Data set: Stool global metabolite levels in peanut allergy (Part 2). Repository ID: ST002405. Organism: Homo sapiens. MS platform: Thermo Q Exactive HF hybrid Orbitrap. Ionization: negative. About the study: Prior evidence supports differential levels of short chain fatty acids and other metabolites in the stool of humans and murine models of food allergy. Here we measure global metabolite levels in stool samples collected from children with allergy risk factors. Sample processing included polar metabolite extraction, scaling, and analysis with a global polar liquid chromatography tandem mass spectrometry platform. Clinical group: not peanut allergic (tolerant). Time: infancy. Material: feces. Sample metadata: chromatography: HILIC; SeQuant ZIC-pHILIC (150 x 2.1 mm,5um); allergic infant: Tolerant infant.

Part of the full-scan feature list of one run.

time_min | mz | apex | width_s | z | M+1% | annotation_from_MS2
0.10 | 91.003 | 1.3e6 | 8 | - | - |
0.10 | 83.024 | 4.5e5 | 4 | - | - |
0.10 | 75.008 | 2.6e5 | 7 | - | - |
0.12 | 130.086 | 3.4e6 | 9 | 1 | 3 |
0.12 | 116.071 | 2.6e6 | 9 | 1 | 2 |
0.12 | 84.008 | 2.0e6 | 9 | 1 | 2 |
0.12 | 161.045 | 1.7e6 | 7 | 1 | 4 |
0.12 | 255.233 | 1.1e6 | 11 | 1 | 14 |
0.12 | 176.071 | 7.7e5 | 5 | - | - |
0.12 | 281.248 | 7.5e5 | 9 | 1 | 15 |
0.12 | 98.024 | 5.7e5 | 9 | - | - |
0.12 | 135.044 | 5.5e5 | 5 | 1 | 5 |
0.12 | 233.104 | 5.3e5 | 5 | 1 | 8 |
0.12 | 124.040 | 3.8e5 | 5 | 1 | 9 |
0.12 | 163.061 | 3.7e5 | 7 | - | - |
0.12 | 199.170 | 3.2e5 | 13 | - | - |
0.12 | 176.035 | 3.2e5 | 5 | - | - |
0.12 | 93.000 | 3.1e5 | 14 | - | - |
0.12 | 171.138 | 3.1e5 | 21 | - | - |
0.12 | 85.028 | 2.8e5 | 9 | - | - |
0.12 | 165.040 | 2.7e5 | 8 | - | - |
0.12 | 131.034 | 2.5e5 | 5 | - | - |
0.14 | 91.021 | 3.8e6 | 195 | 1 | 1 |
0.14 | 87.044 | 3.7e6 | 12 | 1 | 2 |
0.14 | 88.039 | 2.8e6 | 9 | 1 | 1 |
0.14 | 101.060 | 2.1e6 | 11 | 1 | 2 |
0.14 | 114.055 | 2.1e6 | 9 | 1 | 1 |
0.14 | 111.019 | 1.9e6 | 12 | 1 | 2 |
0.14 | 73.028 | 1.7e6 | 13 | 1 | 2 |
0.14 | 102.055 | 8.6e5 | 8 | 1 | 2 |
0.14 | 157.123 | 8.5e5 | 21 | 1 | 7 |
0.14 | 143.107 | 8.1e5 | 20 | 1 | 4 |
0.14 | 115.075 | 7.1e5 | 13 | 1 | 2 |
0.14 | 283.264 | 4.2e5 | 11 | 1 | 17 |
0.14 | 125.035 | 3.6e5 | 12 | 1 | 3 |
0.28 | 233.166 | 3.4e5 | 62 | - | - |
0.56 | 146.965 | 5.9e5 | 142 | - | - |
1.14 | 106.040 | 4.8e5 | 54 | - | - |
2.15 | 144.975 | 6.7e5 | 149 | 1 | 2 |
2.17 | 100.985 | 1.1e6 | 158 | - | - |
2.17 | 188.939 | 4.7e5 | 137 | - | - |
2.24 | 166.054 | 5.6e5 | 151 | - | - |
2.24 | 133.086 | 2.7e5 | 90 | - | - |
2.26 | 94.980 | 1.7e6 | 192 | - | - |
2.26 | 166.957 | 2.7e5 | 146 | - | - |
2.36 | 93.033 | 4.8e5 | 163 | - | - |
2.36 | 228.932 | 2.5e5 | 143 | - | - |
2.67 | 465.304 | 5.2e5 | 12 | 1 | 24 |
2.74 | 280.124 | 4.1e5 | 14 | 2 | 20 |
2.74 | 300.140 | 3.1e5 | 15 | - | - |
2.76 | 339.200 | 4.4e5 | 14 | 1 | 20 |
2.79 | 325.184 | 3.2e6 | 13 | 1 | 13 | C18H29O3S-
2.79 | 294.620 | 5.4e5 | 14 | 2 | 24 |
2.79 | 365.164 | 2.6e5 | 12 | 1 | 17 |
2.81 | 311.169 | 6.9e6 | 15 | 1 | 15 | C11-LAS, C17H28O3S [M-H]-
2.81 | 297.153 | 5.0e6 | 13 | 1 | 12 |
2.81 | 241.117 | 2.2e6 | 15 | 2 | 20 |
2.81 | 248.125 | 1.1e6 | 16 | 2 | 19 |
2.81 | 288.122 | 3.5e5 | 15 | 2 | 23 |
2.81 | 307.130 | 2.6e5 | 16 | 2 | 26 |
2.84 | 281.249 | 1.9e6 | 13 | 1 | 11 |
2.84 | 395.190 | 1.2e6 | 12 | 1 | 16 |
2.84 | 308.138 | 9.2e5 | 15 | 2 | 27 |
2.84 | 294.104 | 5.0e5 | 15 | 2 | 26 |
2.84 | 255.233 | 4.9e5 | 23 | 1 | 14 |
2.84 | 497.294 | 4.4e5 | 15 | 1 | 23 |
2.86 | 277.146 | 6.9e5 | 15 | 2 | 24 |
2.86 | 295.112 | 5.6e5 | 13 | 2 | 26 |
2.86 | 513.289 | 5.3e5 | 17 | 1 | 31 |
2.86 | 302.101 | 3.0e5 | 13 | 2 | 25 |
2.86 | 279.614 | 2.9e5 | 15 | 2 | 26 |
2.86 | 397.205 | 2.8e5 | 12 | 1 | 19 |
2.89 | 299.259 | 2.1e6 | 14 | 1 | 11 |
2.89 | 241.217 | 1.2e6 | 15 | 1 | 13 |
2.89 | 411.185 | 7.5e5 | 12 | 1 | 21 |
2.89 | 279.233 | 6.7e5 | 15 | 1 | 16 |
2.89 | 337.238 | 5.0e5 | 16 | 1 | 18 |
2.89 | 295.228 | 4.6e5 | 14 | 1 | 18 |
2.89 | 267.151 | 4.5e5 | 17 | 2 | 30 |
2.89 | 315.127 | 3.3e5 | 16 | 2 | 28 |
2.89 | 419.280 | 3.1e5 | 16 | 1 | 22 |
2.91 | 515.305 | 8.1e5 | 18 | 1 | 29 |
2.91 | 297.243 | 4.3e5 | 16 | 1 | 20 |
2.91 | 323.223 | 3.3e5 | 19 | 1 | 18 |
2.91 | 227.115 | 3.0e5 | 7 | - | - |
2.91 | 247.135 | 2.6e5 | 16 | 2 | 30 |
2.96 | 257.176 | 1.5e6 | 13 | 1 | 11 |
2.98 | 347.223 | 7.7e5 | 15 | 1 | 18 |
2.98 | 413.200 | 5.0e5 | 15 | 1 | 20 |
2.98 | 316.135 | 4.7e5 | 21 | 2 | 30 |
2.98 | 256.123 | 4.5e5 | 16 | 2 | 23 |
3.01 | 226.112 | 2.8e7 | 16 | 2 | 27 |
3.01 | 309.207 | 4.4e6 | 16 | 1 | 12 |
3.01 | 453.232 | 1.4e6 | 15 | 1 | 22 |
3.01 | 238.077 | 1.2e6 | 13 | 2 | 16 |
3.01 | 299.202 | 1.1e6 | 14 | 1 | 16 |
3.01 | 265.217 | 9.8e5 | 15 | 1 | 14 |
3.01 | 315.254 | 8.5e5 | 14 | 1 | 17 |
3.01 | 227.110 | 8.5e5 | 15 | 2 | 22 |
3.01 | 313.239 | 8.4e5 | 14 | 1 | 17 |
